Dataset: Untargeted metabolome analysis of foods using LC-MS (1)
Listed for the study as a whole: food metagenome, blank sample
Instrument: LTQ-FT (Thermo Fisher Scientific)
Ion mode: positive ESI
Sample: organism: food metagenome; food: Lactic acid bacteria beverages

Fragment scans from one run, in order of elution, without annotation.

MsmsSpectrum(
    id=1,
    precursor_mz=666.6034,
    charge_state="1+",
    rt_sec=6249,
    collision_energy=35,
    ms2={263.151: 13, 279.216: 34, 311.322: 22, 389.199: 11, 404.380: 14, 417.201: 14, 463.477: 23, 538.857: 35, 581.216: 62, 596.415: 31, 602.883: 14, 617.605: 100, 621.591: 12, 625.673: 41, 631.156: 72, 634.996: 45, 648.641: 63, 649.292: 26}
)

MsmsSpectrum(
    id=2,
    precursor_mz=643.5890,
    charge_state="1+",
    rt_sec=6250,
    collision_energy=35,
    ms2={254.956: 27, 279.077: 49, 316.318: 24, 355.249: 35, 369.045: 28, 391.135: 46, 427.968: 30, 452.260: 27, 492.060: 35, 508.148: 37, 518.456: 50, 576.465: 43, 581.385: 55, 583.401: 23, 608.326: 23, 612.244: 98, 616.305: 24, 625.911: 100}
)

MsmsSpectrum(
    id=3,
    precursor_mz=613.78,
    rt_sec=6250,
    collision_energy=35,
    ms2={270.024: 9, 283.207: 9, 286.210: 8, 287.055: 16, 358.162: 10, 375.166: 10, 464.286: 10, 479.162: 11, 486.789: 10, 528.318: 8, 531.284: 9, 538.559: 14, 564.395: 31, 565.219: 9, 567.333: 12, 581.845: 12, 595.670: 26, 596.420: 100}
)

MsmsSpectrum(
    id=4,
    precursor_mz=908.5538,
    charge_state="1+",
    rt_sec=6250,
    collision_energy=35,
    ms2={311.297: 12, 313.199: 11, 329.258: 14, 429.899: 15, 477.419: 21, 479.137: 14, 566.954: 8, 612.377: 11, 649.708: 9, 741.199: 7, 743.467: 6, 787.242: 50, 791.743: 7, 828.251: 6, 845.726: 9, 850.187: 9, 889.692: 17, 891.247: 100}
)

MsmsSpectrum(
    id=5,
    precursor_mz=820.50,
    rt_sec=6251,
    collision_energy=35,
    ms2={221.946: 15, 247.183: 11, 419.290: 7, 433.396: 9, 445.402: 10, 595.461: 16, 599.669: 12, 655.508: 8, 669.747: 9, 699.326: 46, 701.711: 8, 715.307: 52, 731.513: 11, 753.834: 13, 759.270: 7, 774.105: 10, 789.657: 16, 803.391: 100}
)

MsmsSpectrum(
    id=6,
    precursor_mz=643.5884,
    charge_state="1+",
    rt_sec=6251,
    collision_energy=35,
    ms2={281.190: 23, 297.215: 39, 325.059: 26, 355.213: 29, 371.028: 73, 376.098: 36, 393.482: 33, 404.358: 28, 434.139: 35, 507.839: 29, 548.055: 25, 558.280: 23, 583.839: 19, 586.128: 20, 612.290: 100, 615.430: 42, 625.322: 61, 626.310: 92}
)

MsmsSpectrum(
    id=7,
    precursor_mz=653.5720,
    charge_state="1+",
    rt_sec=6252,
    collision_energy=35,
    ms2={191.090: 18, 219.115: 37, 306.191: 34, 345.072: 26, 371.196: 19, 401.434: 64, 477.731: 27, 530.919: 21, 545.638: 43, 584.610: 100, 587.580: 38, 589.566: 34, 593.637: 76, 605.355: 61, 622.910: 55, 623.722: 24, 636.514: 66, 637.935: 28}
)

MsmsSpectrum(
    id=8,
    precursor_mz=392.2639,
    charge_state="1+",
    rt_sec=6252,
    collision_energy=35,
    ms2={127.170: 8, 140.866: 8, 144.996: 27, 150.111: 31, 216.815: 14, 235.208: 25, 256.780: 14, 279.037: 30, 280.097: 23, 310.949: 14, 316.318: 22, 327.331: 16, 334.314: 19, 343.189: 15, 345.391: 6, 356.821: 10, 361.173: 100, 374.981: 36}
)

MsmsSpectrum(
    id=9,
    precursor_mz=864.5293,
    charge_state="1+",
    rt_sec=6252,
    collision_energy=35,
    ms2={280.889: 4, 311.281: 4, 355.062: 7, 373.141: 7, 422.271: 8, 477.367: 4, 500.198: 4, 505.272: 8, 520.576: 8, 522.535: 4, 639.565: 4, 743.203: 37, 766.110: 5, 797.805: 6, 814.812: 7, 829.269: 6, 833.903: 10, 847.226: 100}
)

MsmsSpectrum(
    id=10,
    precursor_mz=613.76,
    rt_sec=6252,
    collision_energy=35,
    ms2={328.936: 16, 345.248: 19, 374.673: 34, 402.910: 18, 408.952: 14, 415.296: 15, 434.391: 12, 496.395: 12, 506.438: 12, 519.997: 12, 546.277: 15, 564.219: 50, 568.221: 36, 582.105: 33, 585.727: 15, 595.648: 46, 596.286: 100, 596.888: 11}
)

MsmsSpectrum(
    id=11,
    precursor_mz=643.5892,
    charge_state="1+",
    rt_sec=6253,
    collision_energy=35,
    ms2={220.875: 25, 221.804: 21, 224.172: 13, 307.098: 21, 331.262: 33, 355.211: 37, 370.861: 25, 412.100: 17, 433.871: 19, 434.764: 37, 471.438: 14, 496.365: 35, 514.355: 13, 527.254: 60, 534.212: 21, 548.203: 26, 572.804: 26, 594.348: 100}
)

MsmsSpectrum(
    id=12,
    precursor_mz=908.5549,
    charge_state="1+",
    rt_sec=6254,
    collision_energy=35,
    ms2={282.206: 6, 429.216: 6, 521.276: 16, 565.314: 8, 567.294: 9, 593.746: 10, 636.433: 7, 637.151: 6, 757.743: 10, 773.728: 7, 784.837: 8, 787.310: 76, 803.088: 8, 822.570: 7, 845.840: 16, 872.883: 11, 891.029: 100, 891.672: 92}
)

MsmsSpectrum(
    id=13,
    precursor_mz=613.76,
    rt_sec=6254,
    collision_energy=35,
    ms2={287.176: 9, 309.303: 9, 355.966: 12, 371.208: 12, 374.408: 6, 375.230: 10, 402.915: 9, 460.201: 6, 476.110: 11, 525.082: 6, 534.968: 6, 546.521: 22, 564.246: 44, 567.640: 10, 582.387: 25, 583.387: 10, 596.223: 100, 596.893: 6}
)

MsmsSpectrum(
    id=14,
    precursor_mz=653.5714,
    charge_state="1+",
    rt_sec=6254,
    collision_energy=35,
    ms2={189.232: 29, 215.079: 52, 283.135: 33, 313.057: 26, 349.066: 26, 383.327: 42, 390.282: 40, 521.537: 22, 539.771: 33, 576.239: 20, 577.773: 28, 580.426: 33, 586.648: 30, 605.651: 35, 622.505: 28, 623.428: 21, 636.355: 100, 637.201: 87}
)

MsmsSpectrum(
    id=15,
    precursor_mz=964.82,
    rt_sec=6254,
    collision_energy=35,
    ms2={307.264: 45, 362.776: 48, 607.012: 33, 675.904: 15, 759.585: 53, 878.828: 22, 886.881: 18, 897.739: 100, 946.366: 42}
)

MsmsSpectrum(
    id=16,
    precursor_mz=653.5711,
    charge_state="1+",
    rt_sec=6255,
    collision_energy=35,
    ms2={285.076: 19, 305.272: 50, 327.190: 18, 350.968: 27, 372.403: 65, 373.365: 49, 384.283: 36, 389.216: 25, 407.129: 39, 430.107: 23, 494.459: 27, 542.202: 22, 586.748: 31, 587.616: 21, 598.416: 61, 599.576: 22, 605.481: 100, 637.421: 89}
)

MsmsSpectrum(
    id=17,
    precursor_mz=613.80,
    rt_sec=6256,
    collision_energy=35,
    ms2={284.334: 23, 355.116: 22, 358.033: 61, 375.423: 31, 463.434: 17, 478.984: 36, 481.114: 21, 497.912: 23, 520.596: 17, 546.514: 50, 549.701: 18, 550.788: 20, 565.092: 19, 568.857: 22, 581.289: 40, 582.125: 81, 595.575: 18, 596.341: 100}
)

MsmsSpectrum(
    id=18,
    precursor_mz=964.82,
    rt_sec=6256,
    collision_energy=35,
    ms2={479.997: 22, 739.769: 17, 743.969: 62, 757.812: 44, 802.803: 65, 818.612: 16, 822.696: 17, 853.435: 100, 868.640: 33, 869.907: 48, 915.168: 80, 929.656: 43, 946.848: 49}
)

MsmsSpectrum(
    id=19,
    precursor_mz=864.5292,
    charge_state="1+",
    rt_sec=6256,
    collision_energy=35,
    ms2={281.204: 12, 328.995: 12, 370.959: 20, 437.008: 12, 479.308: 5, 485.668: 23, 507.000: 8, 527.301: 12, 529.330: 11, 697.354: 5, 716.036: 5, 743.321: 41, 759.374: 15, 772.747: 7, 783.100: 5, 783.704: 6, 797.332: 8, 847.463: 100}
)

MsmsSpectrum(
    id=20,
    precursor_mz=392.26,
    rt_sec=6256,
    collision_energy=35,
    ms2={121.014: 68, 139.000: 32, 144.959: 30, 179.003: 7, 189.093: 20, 200.207: 9, 217.146: 9, 226.820: 26, 260.730: 15, 261.730: 9, 275.324: 10, 289.139: 6, 305.003: 19, 343.129: 57, 360.928: 100, 375.392: 45}
)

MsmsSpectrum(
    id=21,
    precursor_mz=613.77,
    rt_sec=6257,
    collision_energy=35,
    ms2={262.043: 7, 345.250: 22, 377.258: 9, 404.008: 8, 446.442: 7, 464.463: 8, 474.354: 47, 479.322: 30, 500.117: 23, 504.576: 22, 537.652: 34, 540.323: 20, 546.318: 23, 567.437: 13, 569.420: 15, 579.367: 22, 582.951: 14, 596.502: 100}
)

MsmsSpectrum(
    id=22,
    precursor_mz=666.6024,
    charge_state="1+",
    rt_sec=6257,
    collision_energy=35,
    ms2={309.271: 32, 461.674: 18, 463.155: 14, 486.970: 15, 505.145: 14, 511.094: 17, 531.447: 16, 554.263: 17, 563.052: 16, 575.241: 16, 580.765: 17, 596.091: 32, 600.634: 26, 618.397: 57, 625.502: 32, 631.193: 54, 649.421: 100, 650.673: 32}
)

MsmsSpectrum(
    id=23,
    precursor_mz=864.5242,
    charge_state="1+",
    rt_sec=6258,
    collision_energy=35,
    ms2={325.119: 12, 371.371: 22, 415.317: 10, 419.124: 46, 477.554: 11, 546.258: 7, 743.396: 78, 775.568: 24, 786.642: 15, 787.369: 17, 815.531: 12, 827.619: 12, 847.188: 100, 847.910: 22}
)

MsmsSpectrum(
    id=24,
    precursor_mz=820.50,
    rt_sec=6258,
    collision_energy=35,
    ms2={329.310: 5, 358.098: 4, 389.213: 7, 503.080: 5, 515.715: 4, 521.265: 7, 539.558: 6, 556.197: 4, 567.334: 8, 641.388: 5, 670.091: 5, 699.192: 61, 753.939: 6, 771.240: 14, 772.022: 8, 788.662: 20, 801.675: 7, 803.308: 100}
)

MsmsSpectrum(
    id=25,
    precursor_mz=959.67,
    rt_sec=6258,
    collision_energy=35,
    ms2={279.041: 17, 392.339: 19, 473.103: 40, 515.668: 26, 539.406: 45, 628.504: 16, 637.853: 25, 665.529: 100, 713.142: 61, 752.366: 17, 773.511: 45, 786.066: 37, 870.075: 14, 899.860: 33, 910.059: 38, 925.690: 22, 927.855: 38, 941.866: 39}
)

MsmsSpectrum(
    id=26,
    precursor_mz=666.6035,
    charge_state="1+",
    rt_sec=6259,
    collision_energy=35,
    ms2={313.136: 21, 321.943: 23, 329.340: 25, 373.443: 25, 383.009: 24, 389.208: 31, 432.362: 34, 497.657: 44, 511.103: 22, 555.899: 28, 599.540: 23, 600.623: 20, 601.556: 20, 604.335: 49, 618.620: 91, 636.272: 78, 643.932: 28, 649.295: 100}
)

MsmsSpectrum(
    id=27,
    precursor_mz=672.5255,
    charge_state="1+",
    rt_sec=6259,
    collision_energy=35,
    ms2={264.913: 3, 309.160: 7, 352.984: 5, 373.233: 4, 433.049: 3, 459.541: 4, 549.523: 3, 551.278: 3, 578.527: 5, 580.276: 2, 587.317: 3, 604.946: 6, 605.704: 6, 623.016: 11, 637.335: 7, 644.397: 3, 654.623: 14, 655.393: 100}
)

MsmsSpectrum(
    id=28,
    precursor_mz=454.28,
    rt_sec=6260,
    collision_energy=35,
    ms2={175.064: 18, 298.288: 15, 335.334: 18, 353.330: 29, 364.090: 33, 367.379: 36, 369.279: 28, 379.895: 21, 385.663: 19, 404.960: 59, 408.442: 16, 419.418: 34, 422.364: 30, 423.225: 87, 424.490: 35, 435.293: 36, 436.255: 100, 437.241: 17}
)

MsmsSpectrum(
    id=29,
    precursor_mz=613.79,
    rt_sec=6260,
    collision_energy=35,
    ms2={228.960: 23, 354.281: 25, 357.932: 29, 363.227: 17, 375.178: 22, 377.138: 35, 402.149: 26, 462.192: 33, 463.109: 19, 489.934: 23, 507.202: 20, 512.318: 24, 555.299: 52, 563.186: 20, 564.294: 48, 582.978: 43, 595.538: 40, 596.314: 100}
)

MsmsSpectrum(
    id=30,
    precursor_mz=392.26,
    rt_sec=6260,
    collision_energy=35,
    ms2={127.093: 29, 140.895: 20, 149.072: 36, 166.994: 15, 181.081: 10, 202.879: 13, 216.940: 56, 218.979: 14, 223.135: 16, 225.158: 10, 324.928: 61, 329.307: 20, 332.105: 12, 343.201: 100, 347.005: 16, 361.208: 47, 374.462: 57, 375.139: 25}
)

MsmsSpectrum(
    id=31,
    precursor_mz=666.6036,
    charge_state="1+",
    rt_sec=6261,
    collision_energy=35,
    ms2={295.299: 34, 375.279: 55, 399.169: 39, 423.203: 44, 429.177: 46, 509.203: 100, 519.656: 38, 533.848: 74, 585.552: 56, 589.204: 34, 593.177: 45, 597.355: 40, 600.625: 39, 607.508: 37, 617.978: 50, 621.341: 93, 625.040: 39, 649.650: 76}
)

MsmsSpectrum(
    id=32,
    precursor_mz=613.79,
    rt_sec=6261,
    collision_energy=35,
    ms2={177.075: 11, 257.120: 23, 282.117: 16, 339.755: 23, 345.332: 15, 381.367: 14, 386.029: 15, 501.723: 15, 509.310: 18, 525.480: 12, 549.964: 14, 553.383: 30, 562.620: 34, 564.488: 49, 577.426: 32, 583.285: 26, 595.528: 79, 596.308: 100}
)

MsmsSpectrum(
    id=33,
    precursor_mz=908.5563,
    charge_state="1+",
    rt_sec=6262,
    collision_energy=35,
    ms2={373.212: 17, 477.452: 14, 479.299: 5, 559.858: 9, 687.420: 19, 699.563: 18, 742.852: 8, 787.345: 28, 821.812: 7, 822.871: 7, 830.014: 6, 841.103: 7, 843.022: 9, 847.363: 7, 876.447: 16, 877.392: 8, 889.718: 34, 891.250: 100}
)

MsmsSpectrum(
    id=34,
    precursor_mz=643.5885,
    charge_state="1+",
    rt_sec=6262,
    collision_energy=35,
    ms2={256.966: 9, 267.185: 13, 273.204: 18, 362.680: 11, 413.136: 11, 435.455: 9, 455.488: 12, 489.523: 14, 517.121: 14, 523.269: 36, 530.496: 9, 580.670: 12, 583.313: 9, 584.453: 12, 587.505: 10, 595.476: 12, 613.429: 10, 627.196: 100}
)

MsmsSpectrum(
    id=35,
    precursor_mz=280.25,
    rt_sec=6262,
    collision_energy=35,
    ms2={249.051: 100, 262.019: 3, 263.180: 3}
)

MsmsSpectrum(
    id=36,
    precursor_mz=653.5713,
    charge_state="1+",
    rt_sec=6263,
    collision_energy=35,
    ms2={201.200: 33, 329.735: 28, 382.437: 34, 383.388: 59, 393.070: 95, 401.411: 54, 449.094: 51, 457.306: 51, 565.116: 28, 570.468: 27, 583.663: 20, 586.295: 48, 586.967: 100, 599.160: 28, 603.487: 34, 604.220: 45, 617.528: 77, 635.705: 80}
)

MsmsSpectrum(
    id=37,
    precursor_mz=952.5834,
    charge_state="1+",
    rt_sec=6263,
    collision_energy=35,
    ms2={472.198: 8, 522.669: 7, 622.305: 9, 643.335: 14, 655.402: 14, 693.851: 12, 706.479: 10, 715.394: 7, 731.635: 13, 801.269: 6, 817.923: 5, 831.519: 36, 846.473: 23, 847.436: 12, 864.485: 7, 906.638: 12, 920.721: 6, 935.392: 100}
)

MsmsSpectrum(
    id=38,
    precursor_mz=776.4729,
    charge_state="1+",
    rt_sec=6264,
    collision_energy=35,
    ms2={221.204: 6, 334.288: 8, 357.082: 7, 412.180: 5, 435.253: 4, 523.373: 5, 551.256: 4, 611.534: 9, 639.379: 6, 655.073: 62, 677.048: 10, 714.694: 7, 739.807: 4, 744.376: 12, 745.150: 7, 745.987: 7, 757.927: 21, 759.197: 100}
)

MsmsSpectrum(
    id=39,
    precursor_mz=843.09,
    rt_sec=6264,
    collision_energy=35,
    ms2={317.826: 12, 445.520: 12, 473.322: 42, 579.409: 14, 590.599: 39, 605.586: 15, 623.917: 29, 626.224: 40, 644.085: 14, 655.696: 50, 701.673: 26, 707.756: 20, 757.943: 24, 773.509: 17, 784.930: 25, 793.381: 35, 811.138: 75, 824.796: 100}
)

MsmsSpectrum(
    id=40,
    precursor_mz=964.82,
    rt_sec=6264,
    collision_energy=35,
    ms2={437.055: 14, 655.986: 16, 771.242: 19, 826.535: 100, 843.793: 22, 865.449: 31, 889.861: 50, 897.467: 32, 947.930: 50}
)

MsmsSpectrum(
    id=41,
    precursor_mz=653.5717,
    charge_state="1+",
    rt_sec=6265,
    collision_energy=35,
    ms2={202.007: 20, 261.297: 12, 345.276: 24, 389.255: 28, 412.336: 20, 431.489: 13, 478.940: 51, 553.305: 18, 565.367: 30, 575.624: 19, 583.645: 52, 586.344: 100, 604.228: 40, 618.481: 15, 622.386: 12, 635.854: 95, 639.743: 16, 653.576: 21}
)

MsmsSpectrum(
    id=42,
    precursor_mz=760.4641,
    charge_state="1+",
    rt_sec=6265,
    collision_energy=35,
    ms2={251.145: 4, 253.179: 3, 318.221: 3, 349.006: 4, 373.424: 3, 547.215: 4, 593.481: 4, 602.459: 4, 639.107: 12, 655.276: 7, 663.241: 3, 671.389: 4, 693.662: 8, 697.623: 4, 707.584: 3, 723.814: 3, 741.922: 9, 743.273: 100}
)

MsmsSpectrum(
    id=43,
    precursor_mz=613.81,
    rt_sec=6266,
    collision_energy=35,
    ms2={262.947: 21, 264.960: 10, 293.239: 14, 340.254: 20, 355.997: 20, 422.658: 14, 460.502: 13, 462.334: 24, 464.504: 14, 522.302: 12, 525.428: 13, 546.467: 58, 560.453: 11, 564.410: 36, 567.811: 53, 569.610: 14, 595.854: 69, 596.495: 100}
)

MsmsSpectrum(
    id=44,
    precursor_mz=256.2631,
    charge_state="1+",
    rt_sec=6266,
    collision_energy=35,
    ms2={87.918: 97, 95.039: 5, 96.981: 6, 100.005: 29, 101.946: 100, 116.010: 48, 121.067: 10, 123.118: 14, 128.106: 7, 130.093: 38, 144.108: 50, 157.970: 37, 186.176: 36, 200.250: 36, 228.229: 6, 237.156: 19, 238.252: 28, 239.148: 6}
)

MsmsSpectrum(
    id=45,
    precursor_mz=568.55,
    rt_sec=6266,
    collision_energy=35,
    ms2={287.061: 3, 301.062: 3, 313.269: 3, 355.285: 3, 501.348: 4, 519.047: 4, 519.669: 3, 537.494: 10, 550.720: 100, 551.548: 45}
)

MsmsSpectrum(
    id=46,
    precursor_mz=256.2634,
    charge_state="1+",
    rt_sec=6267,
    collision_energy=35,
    ms2={84.893: 6, 87.933: 87, 97.056: 7, 102.058: 100, 109.078: 7, 110.869: 8, 116.010: 54, 129.941: 34, 131.137: 5, 149.178: 9, 152.915: 5, 158.204: 17, 163.086: 10, 172.096: 23, 186.186: 18, 200.212: 18, 214.213: 16, 238.243: 14}
)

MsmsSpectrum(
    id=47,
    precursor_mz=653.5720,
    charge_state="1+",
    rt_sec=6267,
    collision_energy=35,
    ms2={286.771: 10, 323.142: 4, 324.297: 7, 350.889: 5, 371.143: 3, 383.424: 38, 389.264: 17, 448.283: 5, 522.423: 11, 523.384: 30, 576.447: 5, 578.965: 15, 579.613: 16, 595.100: 10, 604.487: 7, 625.367: 21, 635.290: 100}
)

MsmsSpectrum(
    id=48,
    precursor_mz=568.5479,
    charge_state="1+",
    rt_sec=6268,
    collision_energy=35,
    ms2={251.008: 2, 298.331: 3, 301.111: 4, 313.219: 4, 330.245: 6, 332.209: 2, 421.391: 3, 433.222: 3, 461.380: 4, 501.441: 15, 505.453: 6, 509.464: 2, 518.671: 3, 519.358: 4, 532.199: 3, 537.554: 4, 550.626: 100, 551.620: 39}
)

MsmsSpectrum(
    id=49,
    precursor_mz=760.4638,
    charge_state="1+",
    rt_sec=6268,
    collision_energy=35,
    ms2={311.310: 7, 379.386: 4, 433.444: 4, 445.736: 9, 462.945: 4, 494.489: 4, 511.453: 4, 523.846: 4, 609.054: 6, 616.517: 5, 681.081: 6, 689.754: 6, 699.564: 7, 711.323: 7, 723.842: 5, 728.435: 4, 729.232: 7, 743.267: 100}
)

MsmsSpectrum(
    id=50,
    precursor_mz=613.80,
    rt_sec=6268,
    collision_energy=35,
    ms2={217.096: 17, 268.080: 12, 281.162: 18, 325.377: 23, 367.689: 15, 385.314: 12, 391.366: 26, 415.076: 18, 488.296: 11, 519.526: 14, 522.466: 14, 546.747: 51, 564.507: 48, 578.682: 18, 582.174: 11, 594.972: 29, 596.109: 100, 597.556: 17}
)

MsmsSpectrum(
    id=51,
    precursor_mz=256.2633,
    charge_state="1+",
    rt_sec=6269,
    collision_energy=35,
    ms2={84.915: 6, 87.877: 100, 96.985: 4, 99.897: 9, 101.992: 78, 109.008: 7, 114.075: 9, 116.040: 58, 130.111: 14, 135.003: 7, 144.078: 18, 158.156: 29, 172.145: 28, 186.084: 19, 200.236: 30, 227.205: 4, 238.233: 5, 239.103: 4}
)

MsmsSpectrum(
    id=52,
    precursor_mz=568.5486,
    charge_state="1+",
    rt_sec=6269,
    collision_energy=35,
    ms2={313.210: 5, 330.409: 4, 501.578: 2, 519.140: 4, 523.232: 2, 537.353: 5, 550.707: 100, 551.584: 31}
)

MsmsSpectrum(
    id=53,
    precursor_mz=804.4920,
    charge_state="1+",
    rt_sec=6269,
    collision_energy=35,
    ms2={252.964: 4, 326.067: 4, 397.206: 7, 419.203: 6, 527.633: 5, 545.465: 6, 547.161: 6, 571.916: 5, 578.089: 4, 659.779: 7, 686.098: 6, 716.806: 8, 728.464: 4, 744.562: 9, 755.600: 4, 785.306: 6, 786.951: 72, 787.554: 100}
)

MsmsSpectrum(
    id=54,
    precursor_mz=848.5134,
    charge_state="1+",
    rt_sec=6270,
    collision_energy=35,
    ms2={247.898: 15, 258.792: 10, 311.018: 18, 353.092: 10, 373.029: 12, 419.082: 22, 467.286: 11, 472.576: 21, 505.331: 16, 507.281: 24, 559.658: 23, 563.390: 16, 727.303: 57, 728.193: 33, 757.195: 23, 787.250: 11, 801.093: 10, 831.349: 100}
)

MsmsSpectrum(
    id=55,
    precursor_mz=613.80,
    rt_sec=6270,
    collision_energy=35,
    ms2={281.090: 14, 307.136: 17, 345.162: 13, 345.931: 14, 375.131: 19, 378.403: 13, 414.481: 22, 459.042: 12, 539.853: 12, 546.380: 12, 550.514: 13, 551.911: 14, 567.554: 30, 577.635: 17, 582.279: 43, 595.355: 16, 596.275: 100, 597.537: 15}
)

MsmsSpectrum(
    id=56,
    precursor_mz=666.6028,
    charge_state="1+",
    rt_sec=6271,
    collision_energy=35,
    ms2={285.310: 8, 354.008: 30, 407.393: 74, 414.220: 15, 418.863: 17, 443.782: 35, 492.858: 23, 536.937: 49, 538.637: 29, 597.355: 15, 600.118: 15, 609.524: 73, 612.461: 16, 617.218: 30, 635.202: 95, 648.671: 100}
)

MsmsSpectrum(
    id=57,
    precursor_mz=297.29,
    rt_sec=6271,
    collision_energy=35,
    ms2={139.027: 9, 140.178: 2, 179.218: 3, 210.998: 5, 218.106: 5, 239.030: 20, 255.200: 4, 265.227: 2, 269.100: 4, 279.047: 100, 279.879: 11}
)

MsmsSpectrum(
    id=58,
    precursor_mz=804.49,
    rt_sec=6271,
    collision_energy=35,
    ms2={237.060: 3, 299.187: 3, 313.000: 5, 373.192: 5, 463.341: 7, 465.102: 6, 531.393: 3, 540.478: 5, 549.214: 5, 585.281: 5, 645.438: 4, 655.422: 5, 683.356: 10, 743.789: 5, 755.533: 4, 757.635: 7, 768.503: 3, 787.266: 100}
)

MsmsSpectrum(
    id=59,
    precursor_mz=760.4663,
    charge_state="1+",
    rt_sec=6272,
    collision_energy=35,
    ms2={328.855: 3, 372.938: 3, 403.351: 4, 414.709: 2, 447.341: 2, 459.279: 3, 551.663: 3, 562.472: 4, 611.634: 2, 637.157: 2, 639.075: 14, 657.304: 2, 672.744: 2, 693.038: 4, 711.402: 2, 741.938: 3, 743.215: 100, 743.858: 2}
)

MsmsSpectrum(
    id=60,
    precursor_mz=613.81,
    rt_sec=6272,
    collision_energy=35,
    ms2={302.037: 20, 370.083: 8, 405.735: 8, 463.120: 9, 464.326: 10, 479.281: 28, 528.605: 7, 543.146: 7, 546.175: 15, 560.460: 8, 561.429: 8, 564.401: 13, 568.316: 8, 578.143: 22, 582.022: 14, 595.488: 22, 596.338: 100, 597.561: 16}
)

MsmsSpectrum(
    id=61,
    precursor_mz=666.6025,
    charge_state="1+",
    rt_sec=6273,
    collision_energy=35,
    ms2={414.930: 21, 419.289: 49, 451.401: 13, 477.883: 44, 482.255: 62, 523.678: 25, 536.114: 19, 548.085: 52, 565.339: 29, 576.359: 31, 578.099: 63, 581.564: 40, 603.753: 19, 608.945: 47, 617.351: 32, 635.665: 100, 647.706: 28, 648.417: 15}
)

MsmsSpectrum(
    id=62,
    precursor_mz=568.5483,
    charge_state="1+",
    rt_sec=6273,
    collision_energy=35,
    ms2={295.050: 4, 313.390: 2, 330.262: 14, 331.265: 3, 538.454: 3, 550.688: 100, 551.679: 54, 552.645: 11}
)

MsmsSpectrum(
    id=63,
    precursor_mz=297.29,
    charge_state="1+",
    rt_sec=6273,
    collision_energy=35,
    ms2={109.133: 4, 120.917: 3, 171.130: 4, 177.053: 3, 193.135: 3, 210.895: 2, 227.077: 5, 233.255: 22, 238.972: 5, 241.185: 4, 243.070: 2, 248.768: 9, 257.162: 9, 261.052: 12, 269.050: 14, 274.288: 9, 279.286: 100}
)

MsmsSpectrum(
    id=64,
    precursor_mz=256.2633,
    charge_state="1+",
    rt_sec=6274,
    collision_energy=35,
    ms2={84.980: 27, 87.954: 83, 89.069: 21, 91.086: 19, 101.972: 100, 103.044: 60, 116.051: 36, 130.067: 28, 131.081: 18, 138.985: 15, 144.046: 20, 158.176: 26, 159.029: 12, 172.014: 15, 196.115: 15, 201.120: 28, 239.053: 46, 242.197: 15}
)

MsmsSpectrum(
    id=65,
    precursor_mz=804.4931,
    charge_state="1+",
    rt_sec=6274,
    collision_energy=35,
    ms2={262.782: 5, 313.185: 4, 356.913: 11, 373.230: 4, 461.383: 3, 478.514: 5, 516.907: 3, 523.228: 5, 527.197: 4, 655.331: 5, 683.390: 8, 699.183: 4, 736.536: 3, 759.631: 7, 770.883: 4, 772.419: 8, 785.750: 3, 787.302: 100}
)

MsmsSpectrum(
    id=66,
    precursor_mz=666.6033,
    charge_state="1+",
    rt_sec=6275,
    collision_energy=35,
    ms2={311.270: 13, 331.243: 13, 381.984: 11, 386.419: 10, 393.180: 11, 394.135: 12, 461.504: 10, 549.921: 13, 581.789: 11, 589.933: 12, 599.455: 65, 601.485: 13, 615.007: 16, 617.401: 100, 630.619: 32, 634.623: 51, 648.427: 80, 650.013: 16}
)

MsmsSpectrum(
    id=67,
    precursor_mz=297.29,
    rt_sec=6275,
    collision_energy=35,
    ms2={138.992: 26, 197.210: 11, 205.213: 8, 208.064: 19, 214.927: 12, 223.229: 32, 227.053: 11, 239.164: 48, 251.934: 32, 279.260: 100, 280.032: 57}
)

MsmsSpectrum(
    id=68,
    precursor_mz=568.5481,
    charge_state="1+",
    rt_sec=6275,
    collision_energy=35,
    ms2={313.120: 4, 330.321: 12, 331.182: 3, 550.670: 100, 551.686: 47, 552.748: 4}
)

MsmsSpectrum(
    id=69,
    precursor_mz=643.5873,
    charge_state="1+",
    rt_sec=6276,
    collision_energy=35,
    ms2={303.314: 21, 327.307: 23, 387.094: 27, 388.400: 21, 479.749: 20, 507.135: 27, 508.053: 37, 523.438: 22, 541.212: 30, 549.689: 28, 558.422: 25, 585.146: 44, 600.042: 19, 608.335: 22, 611.528: 25, 612.333: 100, 625.442: 44, 626.213: 67}
)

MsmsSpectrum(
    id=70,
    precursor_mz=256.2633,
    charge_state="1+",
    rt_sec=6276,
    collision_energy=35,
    ms2={87.886: 100, 88.920: 70, 101.979: 68, 103.101: 37, 114.021: 39, 115.933: 46, 117.064: 60, 130.046: 28, 150.839: 24, 158.940: 20, 167.146: 17, 172.096: 39, 173.038: 71, 186.053: 16, 197.068: 24, 214.137: 24, 229.236: 41, 239.253: 82}
)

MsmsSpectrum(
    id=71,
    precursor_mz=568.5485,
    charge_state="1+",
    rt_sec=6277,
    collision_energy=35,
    ms2={313.222: 3, 314.349: 3, 330.400: 11, 331.405: 2, 537.256: 2, 550.707: 100, 551.640: 54, 552.742: 11}
)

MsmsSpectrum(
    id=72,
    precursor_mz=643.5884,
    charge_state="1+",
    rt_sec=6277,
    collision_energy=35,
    ms2={281.336: 26, 356.387: 27, 371.437: 37, 391.335: 19, 392.238: 21, 446.028: 31, 507.411: 52, 508.237: 24, 540.296: 22, 557.506: 25, 562.470: 26, 573.448: 28, 576.294: 29, 590.409: 21, 594.322: 21, 612.186: 30, 612.942: 54, 626.047: 100}
)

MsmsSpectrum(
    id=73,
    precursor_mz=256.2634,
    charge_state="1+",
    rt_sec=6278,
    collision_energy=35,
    ms2={81.000: 12, 89.063: 28, 96.947: 49, 102.019: 100, 102.960: 76, 109.088: 15, 116.022: 34, 130.937: 40, 136.132: 32, 144.062: 13, 158.167: 35, 172.023: 14, 173.122: 27, 186.064: 24, 187.158: 70, 201.251: 39, 229.918: 35, 239.199: 24}
)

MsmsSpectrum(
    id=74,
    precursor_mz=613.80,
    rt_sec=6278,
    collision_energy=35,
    ms2={191.182: 10, 288.087: 11, 345.275: 8, 357.280: 23, 375.151: 14, 394.291: 14, 411.023: 13, 454.367: 11, 479.067: 16, 522.421: 9, 552.327: 10, 563.627: 12, 564.440: 38, 577.500: 14, 581.940: 13, 595.523: 39, 596.275: 100, 597.387: 13}
)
